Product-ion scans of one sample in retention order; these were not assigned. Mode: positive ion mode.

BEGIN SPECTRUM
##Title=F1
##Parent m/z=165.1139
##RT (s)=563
mass/charge	RA [%]
124.0856	100
165.1104	70
125.0810	15
148.0879	15
83.0587	5
126.0602	4
121.0749	3
123.0784	3
END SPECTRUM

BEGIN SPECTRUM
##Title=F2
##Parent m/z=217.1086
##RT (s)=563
mass/charge	RA [%]
175.1164	100
175.1832	92
124.0846	69
173.1117	56
176.0918	53
174.0863	50
171.0911	47
END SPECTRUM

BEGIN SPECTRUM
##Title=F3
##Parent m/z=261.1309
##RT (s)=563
mass/charge	RA [%]
261.1294	100
243.1266	5
164.1102	5
245.1023	4
104.0050	4
184.0836	4
121.1013	4
162.1119	3
END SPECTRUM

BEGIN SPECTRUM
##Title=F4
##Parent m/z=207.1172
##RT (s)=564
mass/charge	RA [%]
207.1208	100
165.1104	66
150.0645	23
148.0865	20
166.1186	12
166.0946	10
83.0559	10
205.1068	6
149.0734	6
85.0612	5
165.1394	5
178.1225	5
121.1634	5
163.0982	5
162.9047	4
END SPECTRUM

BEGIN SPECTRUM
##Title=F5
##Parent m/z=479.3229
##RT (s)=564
mass/charge	RA [%]
479.3221	100
98.9818	100
267.1736	25
436.3582	17
268.1924	11
135.1024	11
170.0926	9
476.2918	9
124.9392	7
169.0304	6
82.9427	6
286.8103	6
435.3669	6
311.1262	5
423.4116	5
477.3229	5
321.2400	5
449.2335	5
466.2370	5
229.0330	5
194.0901	5
255.0061	5
END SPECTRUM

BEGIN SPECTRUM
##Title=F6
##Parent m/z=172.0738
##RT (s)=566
mass/charge	RA [%]
130.0590	100
172.0703	54
111.0472	7
130.0917	4
END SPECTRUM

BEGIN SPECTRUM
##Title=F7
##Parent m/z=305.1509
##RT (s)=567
mass/charge	RA [%]
305.1544	100
244.1655	8
82.9445	7
170.0572	7
212.2425	7
204.1412	7
110.0693	6
123.1174	6
303.1432	6
267.1552	6
91.0451	5
80.9460	5
107.9712	5
END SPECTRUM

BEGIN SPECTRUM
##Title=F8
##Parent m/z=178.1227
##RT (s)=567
mass/charge	RA [%]
178.1190	100
136.0865	13
138.1029	11
162.0870	10
159.0901	9
161.0738	8
137.0692	8
86.0590	6
135.0341	5
119.0357	4
END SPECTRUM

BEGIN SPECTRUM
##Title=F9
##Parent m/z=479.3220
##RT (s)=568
mass/charge	RA [%]
479.3251	100
98.9817	62
433.3300	11
267.1721	11
435.3470	10
155.1397	10
394.2173	9
436.3504	9
278.2213	8
116.9830	7
124.9305	7
200.0934	6
221.1484	6
384.7285	6
229.2299	6
312.1369	6
461.8042	6
150.9997	5
80.9493	5
267.0948	5
477.3440	5
421.1865	4
END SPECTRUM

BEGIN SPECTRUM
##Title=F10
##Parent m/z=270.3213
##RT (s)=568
mass/charge	RA [%]
230.1364	100
156.0177	97
229.0693	52
101.0675	48
198.0997	40
190.8966	33
226.2517	31
230.2494	31
END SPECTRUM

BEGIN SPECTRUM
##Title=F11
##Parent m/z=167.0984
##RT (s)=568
mass/charge	RA [%]
124.0854	100
167.0968	31
125.0929	10
150.0678	7
84.0448	6
108.0621	6
148.0890	6
125.0709	4
107.0451	3
110.9571	3
127.0488	3
150.1053	3
123.0844	2
126.0801	2
85.0332	2
152.0323	2
END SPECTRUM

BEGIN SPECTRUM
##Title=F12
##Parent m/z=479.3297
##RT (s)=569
mass/charge	RA [%]
98.9844	100
311.1305	26
267.1686	18
268.1785	13
178.0440	10
477.2765	10
216.9286	9
266.0090	9
241.2405	9
361.1563	9
435.3630	9
152.0368	8
187.1509	8
393.2029	8
243.9390	8
256.2499	8
169.1923	7
85.1010	7
208.0333	7
257.2665	7
217.1956	7
311.1890	7
END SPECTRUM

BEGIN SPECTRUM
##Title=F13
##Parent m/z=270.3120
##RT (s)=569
mass/charge	RA [%]
270.3159	100
230.1398	11
85.1009	9
127.1448	8
149.0724	8
189.1085	7
147.0084	6
200.0887	6
228.1154	6
END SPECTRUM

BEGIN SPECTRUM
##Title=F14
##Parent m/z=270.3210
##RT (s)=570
mass/charge	RA [%]
230.1399	100
85.0976	30
189.1143	21
182.0742	20
230.2378	17
268.2583	17
239.1516	16
228.1250	16
227.0493	14
233.0250	14
213.1017	13
184.8884	11
END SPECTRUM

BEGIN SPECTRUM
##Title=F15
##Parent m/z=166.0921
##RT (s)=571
mass/charge	RA [%]
124.0856	100
148.0849	8
125.0893	4
107.0586	3
83.0574	2
83.0454	2
149.0777	2
150.0642	2
127.0589	2
123.0142	2
107.9665	2
84.0428	2
95.0681	1
END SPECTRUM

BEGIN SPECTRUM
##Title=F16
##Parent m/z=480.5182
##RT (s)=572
mass/charge	RA [%]
480.5139	100
124.9367	8
98.9829	8
113.1340	7
419.3752	6
435.3584	6
186.9370	5
310.8531	5
315.0247	5
148.9375	5
312.3030	5
312.1299	4
478.7561	4
176.0348	4
256.2606	4
300.2174	4
435.1709	4
238.2546	4
242.2826	4
299.0553	4
165.9263	3
429.2805	3
END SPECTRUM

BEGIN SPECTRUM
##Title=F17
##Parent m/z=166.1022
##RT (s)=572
mass/charge	RA [%]
124.0861	100
125.0743	10
83.0587	7
140.0900	3
126.0483	2
149.0715	2
150.0627	2
120.0758	2
84.0431	2
124.0009	2
108.8947	2
110.0658	2
151.0753	2
121.0789	1
126.0322	1
148.0828	1
END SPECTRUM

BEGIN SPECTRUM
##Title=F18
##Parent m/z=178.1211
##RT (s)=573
mass/charge	RA [%]
178.1225	100
119.0470	18
134.0676	6
138.0569	6
136.0880	5
160.0848	4
END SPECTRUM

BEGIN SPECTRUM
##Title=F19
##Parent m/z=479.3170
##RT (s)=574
mass/charge	RA [%]
98.9825	100
350.9686	16
234.8890	16
311.1346	15
256.2609	14
271.2256	12
89.0606	11
336.2710	11
162.0917	11
124.9341	11
314.9453	10
476.3089	10
148.0471	10
419.1978	10
462.4669	10
312.1881	9
314.1389	9
219.1344	9
124.0832	9
184.8930	9
187.1073	9
198.9509	9
END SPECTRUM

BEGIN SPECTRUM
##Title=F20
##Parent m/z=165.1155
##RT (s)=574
mass/charge	RA [%]
124.0857	100
148.0854	11
83.0593	11
147.0917	6
123.0894	4
123.0755	4
125.0837	3
126.0602	3
109.0654	3
END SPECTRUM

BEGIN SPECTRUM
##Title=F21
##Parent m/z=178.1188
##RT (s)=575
mass/charge	RA [%]
178.1218	100
119.0482	11
122.0924	7
121.0613	5
134.0684	5
124.0269	5
END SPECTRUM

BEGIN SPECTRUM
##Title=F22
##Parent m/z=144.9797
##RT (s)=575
mass/charge	RA [%]
121.9652	100
144.9791	29
131.9610	29
104.0451	23
123.9621	7
87.0181	7
122.9685	6
85.0372	6
123.9004	4
END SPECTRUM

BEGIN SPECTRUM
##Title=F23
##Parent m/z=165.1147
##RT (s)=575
mass/charge	RA [%]
124.0853	100
148.0819	9
83.0606	8
125.0728	6
122.0682	4
149.0720	4
148.0396	3
119.0845	3
111.0366	3
118.0628	3
84.0429	2
120.0788	2
153.8380	2
82.0653	2
END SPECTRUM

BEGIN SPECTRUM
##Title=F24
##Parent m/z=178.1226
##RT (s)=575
mass/charge	RA [%]
178.1207	100
119.0467	33
91.0583	7
138.0969	7
124.0632	5
137.0438	4
136.0768	4
END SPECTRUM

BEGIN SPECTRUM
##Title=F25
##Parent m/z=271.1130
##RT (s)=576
mass/charge	RA [%]
85.1002	100
107.0534	69
149.0740	65
113.1301	61
120.0806	51
201.0478	45
230.1496	45
190.9021	43
130.1180	41
204.0523	33
END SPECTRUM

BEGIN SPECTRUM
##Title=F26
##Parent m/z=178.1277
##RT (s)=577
mass/charge	RA [%]
119.0472	100
108.0453	63
91.0503	37
149.1118	36
138.0983	33
137.1016	24
END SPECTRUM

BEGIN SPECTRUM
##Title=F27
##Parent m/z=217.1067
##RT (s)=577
mass/charge	RA [%]
173.0573	100
82.9428	83
177.1169	83
147.0622	79
148.0991	76
175.0925	69
163.0958	59
END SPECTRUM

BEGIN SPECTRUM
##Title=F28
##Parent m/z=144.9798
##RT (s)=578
mass/charge	RA [%]
121.9655	100
104.0427	46
144.9784	44
131.9617	29
85.0378	17
129.0264	13
133.9607	11
86.0619	10
132.9583	10
END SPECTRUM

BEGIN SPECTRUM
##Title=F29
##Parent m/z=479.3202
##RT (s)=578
mass/charge	RA [%]
479.3237	100
311.1395	31
98.9843	26
142.9478	11
188.8461	10
147.0085	9
272.9714	9
319.1425	9
412.9839	8
124.9292	8
477.0321	7
226.1584	6
424.9849	6
100.9876	6
239.1511	6
362.9176	6
435.3615	6
308.1475	5
425.2683	5
170.0277	5
195.0115	5
317.0882	5
END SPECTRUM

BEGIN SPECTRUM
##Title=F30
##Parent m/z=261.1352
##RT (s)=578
mass/charge	RA [%]
201.0402	100
185.9588	78
222.1097	73
91.9770	68
220.1556	68
243.1151	65
220.0778	54
242.1293	54
245.1500	54
END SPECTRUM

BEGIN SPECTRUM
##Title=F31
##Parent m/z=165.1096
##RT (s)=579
mass/charge	RA [%]
124.0855	100
165.1118	70
83.0585	19
148.0878	14
112.0887	6
84.0550	5
149.0704	5
82.0629	5
147.0875	5
136.1028	4
125.0727	4
150.0637	4
END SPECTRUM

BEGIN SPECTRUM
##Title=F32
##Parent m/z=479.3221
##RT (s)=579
mass/charge	RA [%]
479.3228	100
98.9832	21
124.9358	11
268.1710	10
310.8107	8
342.9388	8
87.0444	8
313.1599	8
239.1489	8
421.2543	8
198.1486	7
244.1046	7
127.0885	7
308.6681	6
87.9772	6
116.9884	6
311.1585	6
89.0577	5
284.8161	5
133.0853	5
212.2393	5
244.2864	5
END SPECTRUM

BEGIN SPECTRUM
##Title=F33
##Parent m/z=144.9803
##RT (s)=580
mass/charge	RA [%]
121.9652	100
131.9580	17
144.9799	16
85.0399	8
104.0441	6
103.0502	4
87.0187	4
132.9545	4
103.9565	3
END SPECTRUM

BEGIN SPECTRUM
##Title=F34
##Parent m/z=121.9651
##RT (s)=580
mass/charge	RA [%]
121.9657	100
122.0935	96
122.0671	86
121.0930	34
END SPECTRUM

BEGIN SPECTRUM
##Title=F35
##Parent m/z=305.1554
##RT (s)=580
mass/charge	RA [%]
305.1559	100
91.0519	8
170.0329	7
157.9632	7
212.2399	6
95.0843	5
303.3018	5
108.9975	5
258.0016	5
276.1509	5
303.1343	4
258.1678	4
190.0219	4
303.1822	4
90.9741	4
170.0663	4
80.9463	3
169.0342	3
303.0815	3
END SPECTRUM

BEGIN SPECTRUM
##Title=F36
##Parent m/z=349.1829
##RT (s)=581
mass/charge	RA [%]
349.1831	100
347.1861	14
101.0694	9
292.1230	6
162.9975	5
213.1630	5
265.1358	5
294.1256	5
333.2056	5
140.9714	4
347.1432	4
347.2652	4
266.9653	4
223.2651	4
228.1281	4
90.9756	4
201.0486	4
208.9147	4
233.0274	3
210.9388	3
END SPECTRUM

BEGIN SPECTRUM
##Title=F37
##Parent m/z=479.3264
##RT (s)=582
mass/charge	RA [%]
479.3206	100
98.9838	14
436.3625	4
80.9471	4
421.1854	4
185.1504	4
171.1190	3
311.1272	3
226.9532	3
283.1715	3
195.1072	3
352.7888	3
476.3468	3
423.3320	3
82.9428	2
107.0038	2
343.2197	2
366.0136	2
413.8530	2
352.9221	2
476.9901	2
109.1003	2
END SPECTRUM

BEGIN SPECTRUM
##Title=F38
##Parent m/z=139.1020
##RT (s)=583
mass/charge	RA [%]
122.0677	100
98.0735	82
123.0754	64
END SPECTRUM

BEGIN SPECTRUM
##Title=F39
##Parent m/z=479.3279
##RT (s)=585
mass/charge	RA [%]
479.3239	100
98.9810	9
175.0289	6
233.0243	6
140.0648	5
116.9837	4
311.1299	4
465.3781	4
162.9978	3
436.3654	3
190.0190	3
252.8779	3
255.9827	3
278.2130	3
345.9323	3
288.9355	3
350.1233	3
340.9725	3
311.1029	3
313.7819	3
238.0483	2
477.3270	2
END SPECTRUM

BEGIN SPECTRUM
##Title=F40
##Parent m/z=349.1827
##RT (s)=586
mass/charge	RA [%]
349.1814	100
347.1812	10
164.9225	9
303.1585	8
82.9453	7
179.0889	6
261.1330	6
190.0172	6
291.0697	5
END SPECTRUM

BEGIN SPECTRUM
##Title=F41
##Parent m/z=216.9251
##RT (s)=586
mass/charge	RA [%]
80.9474	100
174.0833	51
148.9304	45
131.0717	37
130.9610	34
157.1386	33
200.0749	33
198.1869	30
175.0979	28
158.0736	27
END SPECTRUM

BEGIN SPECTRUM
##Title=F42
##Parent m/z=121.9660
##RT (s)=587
mass/charge	RA [%]
121.9664	100
82.0637	33
105.0425	25
END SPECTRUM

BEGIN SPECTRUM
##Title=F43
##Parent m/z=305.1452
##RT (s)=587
mass/charge	RA [%]
91.0512	100
212.2342	100
190.0117	59
221.0251	52
241.1226	48
182.1235	47
113.0603	45
169.0746	42
237.0401	42
80.9427	36
219.0842	36
258.0110	34
303.2011	34
178.1122	32
213.2380	32
104.0084	30
162.1337	29
168.0343	25
222.9782	25
END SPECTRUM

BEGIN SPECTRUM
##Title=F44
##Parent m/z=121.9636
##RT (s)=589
mass/charge	RA [%]
121.9627	100
93.0695	36
106.0734	29
END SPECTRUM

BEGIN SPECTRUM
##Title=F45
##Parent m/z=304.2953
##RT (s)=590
mass/charge	RA [%]
304.2970	100
91.0541	31
168.0338	28
212.2317	28
190.0166	20
193.0370	14
189.1481	13
87.9750	10
158.9616	7
END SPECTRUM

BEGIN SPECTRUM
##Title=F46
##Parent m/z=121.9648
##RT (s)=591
mass/charge	RA [%]
121.9631	100
79.0527	28
106.0662	26
END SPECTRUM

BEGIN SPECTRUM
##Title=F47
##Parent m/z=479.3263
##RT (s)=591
mass/charge	RA [%]
479.3224	100
98.9835	18
311.1337	10
314.9706	7
223.9487	7
436.2153	7
133.0814	6
312.1398	6
177.0495	5
193.0442	5
240.9685	5
140.9073	5
409.1165	5
244.0156	4
405.1714	4
99.1168	4
340.9572	4
400.0722	4
255.2774	4
267.1684	4
295.0917	4
435.3626	3
END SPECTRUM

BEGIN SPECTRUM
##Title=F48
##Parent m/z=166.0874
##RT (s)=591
mass/charge	RA [%]
124.0854	100
125.0803	12
125.0722	10
148.0829	5
149.0789	4
123.8869	3
151.0184	3
111.0694	3
149.0621	3
132.0681	2
138.0853	2
84.0442	2
123.0903	2
85.0375	1
END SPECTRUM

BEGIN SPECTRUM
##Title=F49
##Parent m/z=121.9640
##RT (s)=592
mass/charge	RA [%]
121.9649	100
105.0682	27
END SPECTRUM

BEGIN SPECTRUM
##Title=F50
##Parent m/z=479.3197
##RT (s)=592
mass/charge	RA [%]
479.3258	100
98.9820	8
99.1201	8
202.7755	6
245.0347	6
158.9614	6
276.9503	5
311.1360	5
169.9881	5
301.1327	5
90.9765	5
345.9721	5
104.0040	5
223.9278	5
175.0331	4
226.9335	4
244.0515	4
243.9411	4
109.9695	4
191.0299	4
313.1458	4
106.9598	4
END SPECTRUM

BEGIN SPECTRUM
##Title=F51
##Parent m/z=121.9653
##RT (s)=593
mass/charge	RA [%]
121.9641	100
107.0596	14
95.0596	9
END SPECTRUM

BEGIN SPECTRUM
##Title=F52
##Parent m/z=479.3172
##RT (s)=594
mass/charge	RA [%]
479.3213	100
311.1355	16
98.9852	12
90.9739	9
142.9469	4
435.3736	4
126.9789	4
295.9042	4
199.1675	4
348.9890	4
406.2262	4
431.9512	3
98.9641	3
288.0316	3
477.2625	3
477.4314	3
124.9341	3
168.0374	3
240.9734	3
363.8770	3
158.9753	3
280.0693	3
END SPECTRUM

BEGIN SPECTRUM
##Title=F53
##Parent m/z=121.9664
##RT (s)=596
mass/charge	RA [%]
121.9639	100
95.0609	5
END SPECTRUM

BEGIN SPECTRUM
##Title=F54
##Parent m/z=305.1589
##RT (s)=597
mass/charge	RA [%]
305.1577	100
168.0372	18
190.0202	12
170.0296	8
91.0526	8
258.0075	7
210.1122	5
212.2375	5
169.0401	5
303.1265	5
219.9231	5
96.0775	4
237.0886	4
158.9628	4
125.0305	3
171.0286	3
113.0606	3
218.1264	3
138.9129	3
END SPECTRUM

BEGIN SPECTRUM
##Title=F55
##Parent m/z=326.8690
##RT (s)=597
mass/charge	RA [%]
90.9752	100
158.9639	45
190.9035	13
136.0837	8
285.2728	6
307.9632	6
184.2031	6
90.9027	5
199.0860	5
282.9809	5
286.9700	5
208.9201	5
END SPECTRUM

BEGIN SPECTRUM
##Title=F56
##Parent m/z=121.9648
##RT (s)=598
mass/charge	RA [%]
121.9644	100
86.2864	5
END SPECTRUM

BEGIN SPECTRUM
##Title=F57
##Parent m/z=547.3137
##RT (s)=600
mass/charge	RA [%]
479.3228	100
545.3996	28
545.3651	24
480.3281	21
497.3227	14
547.3168	14
544.5073	12
544.4547	12
343.1224	11
544.3758	10
210.1180	10
491.3025	10
82.9438	9
147.0126	8
379.0619	8
433.9655	8
80.9444	8
259.0092	8
298.3065	8
336.9849	8
340.9529	8
388.8446	7
END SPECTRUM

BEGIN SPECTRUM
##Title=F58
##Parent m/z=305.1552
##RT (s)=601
mass/charge	RA [%]
305.1559	100
168.0366	15
303.1445	15
104.0058	11
212.2371	10
190.0204	9
303.1914	9
80.9483	6
165.0610	5
91.0499	4
257.9825	4
87.9765	3
118.9686	3
236.0743	3
248.0997	3
155.9663	3
258.0035	3
219.0434	3
200.9486	3
147.0094	3
END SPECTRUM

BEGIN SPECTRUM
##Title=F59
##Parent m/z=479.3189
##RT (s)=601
mass/charge	RA [%]
479.3227	100
124.9357	10
311.1305	10
124.1148	6
477.3257	6
89.0418	5
233.0241	5
82.9422	4
275.0929	4
152.0003	4
98.9819	3
111.1152	3
297.9830	3
147.0068	3
313.1090	3
131.0804	3
190.0212	3
346.7883	3
391.1989	3
235.0410	3
292.9730	3
140.0648	2
END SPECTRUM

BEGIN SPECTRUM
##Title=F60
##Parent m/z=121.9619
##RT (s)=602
mass/charge	RA [%]
121.9645	100
121.0767	16
122.0637	16
122.0928	12
END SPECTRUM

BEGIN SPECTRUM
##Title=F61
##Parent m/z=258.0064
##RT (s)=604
mass/charge	RA [%]
90.9739	100
190.0211	27
147.0119	24
87.9726	14
104.0083	10
256.2606	10
190.9708	9
171.9964	8
188.0995	8
201.0694	8
219.1275	7
241.2714	7
189.0098	7
138.9071	6
171.0777	6
END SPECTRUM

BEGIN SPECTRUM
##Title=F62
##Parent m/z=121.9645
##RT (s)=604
mass/charge	RA [%]
121.9662	100
122.0921	28
121.0854	19
121.0713	12
END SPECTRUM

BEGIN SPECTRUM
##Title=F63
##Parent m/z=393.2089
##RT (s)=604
mass/charge	RA [%]
393.2091	100
90.9763	27
168.0371	17
391.2010	15
226.9470	9
82.9433	7
324.8782	7
147.0106	7
158.9638	7
350.1864	6
222.9740	6
254.9583	5
END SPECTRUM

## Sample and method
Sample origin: Homo sapiens
MS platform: maXis impact HD
Study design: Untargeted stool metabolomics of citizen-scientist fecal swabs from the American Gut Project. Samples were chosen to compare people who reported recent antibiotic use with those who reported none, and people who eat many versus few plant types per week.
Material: stool (fecal swab)
Method: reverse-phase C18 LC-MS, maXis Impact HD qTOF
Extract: 90% ethanol-water
Title: American Gut Phase 1 - Metabolomics
Repository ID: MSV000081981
